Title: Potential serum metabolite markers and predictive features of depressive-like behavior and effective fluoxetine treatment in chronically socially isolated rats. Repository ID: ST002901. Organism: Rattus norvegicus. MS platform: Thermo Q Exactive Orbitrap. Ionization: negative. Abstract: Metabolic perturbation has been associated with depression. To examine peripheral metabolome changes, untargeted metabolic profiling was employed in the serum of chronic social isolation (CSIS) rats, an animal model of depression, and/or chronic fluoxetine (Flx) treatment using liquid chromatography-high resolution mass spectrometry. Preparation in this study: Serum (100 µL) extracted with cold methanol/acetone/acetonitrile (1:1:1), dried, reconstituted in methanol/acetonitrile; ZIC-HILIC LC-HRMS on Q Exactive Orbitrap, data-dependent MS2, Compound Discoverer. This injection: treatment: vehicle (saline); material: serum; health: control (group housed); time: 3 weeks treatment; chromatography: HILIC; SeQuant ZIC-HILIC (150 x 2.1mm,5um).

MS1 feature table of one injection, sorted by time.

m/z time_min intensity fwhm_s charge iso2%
214.0184 16.20 2.6e4 20 - -
317.9632 16.20 1.9e4 13 - -
284.0200 16.20 1.4e4 16 - -
127.0046 16.20 8.9e3 89 - -
248.0510 16.26 1.9e4 20 - -
146.9671 16.31 1.5e5 13 - -
132.8691 16.31 1.1e5 10 - -
239.0401 16.31 9.9e4 26 1 -
89.0021 16.31 6.4e4 20 - -
134.8664 16.31 6.2e4 10 - -
89.0162 16.31 4.3e4 59 - -
260.1250 16.31 2.6e4 13 - -
229.9527 16.31 1.9e4 39 - -
174.0028 16.37 1.9e5 13 - -
266.0757 16.37 5.6e4 20 - -
316.1147 16.37 1.8e4 33 - -
101.0254 16.42 3.5e5 13 - -
201.0388 16.42 3.1e5 30 1 -
269.0876 16.42 1.4e5 36 1 -
194.0828 16.42 2.1e4 79 - -
258.0817 16.42 1.7e4 20 - -
122.0009 16.42 1.6e4 52 - -
89.0421 16.42 1.4e4 82 - -
145.0881 16.42 1.4e4 75 - -
125.0369 16.42 1.1e4 33 - -
123.0294 16.42 1.0e4 155 - -
263.1359 16.48 3.1e5 13 1 -
357.2243 16.48 2.0e5 10 - -
369.1978 16.48 2.0e5 16 1 -
182.1101 16.48 1.7e5 16 - -
319.0344 16.48 1.6e5 16 - -
132.0809 16.48 1.4e5 16 - -
437.2476 16.48 1.3e5 13 - -
273.0292 16.48 1.1e5 16 - -
209.0815 16.48 1.0e5 16 - -
229.1184 16.48 9.5e4 13 - -
114.0573 16.48 8.9e4 16 - -
531.3357 16.48 8.4e4 10 - -
447.1410 16.48 7.0e4 13 - -
611.3597 16.48 6.1e4 13 - -
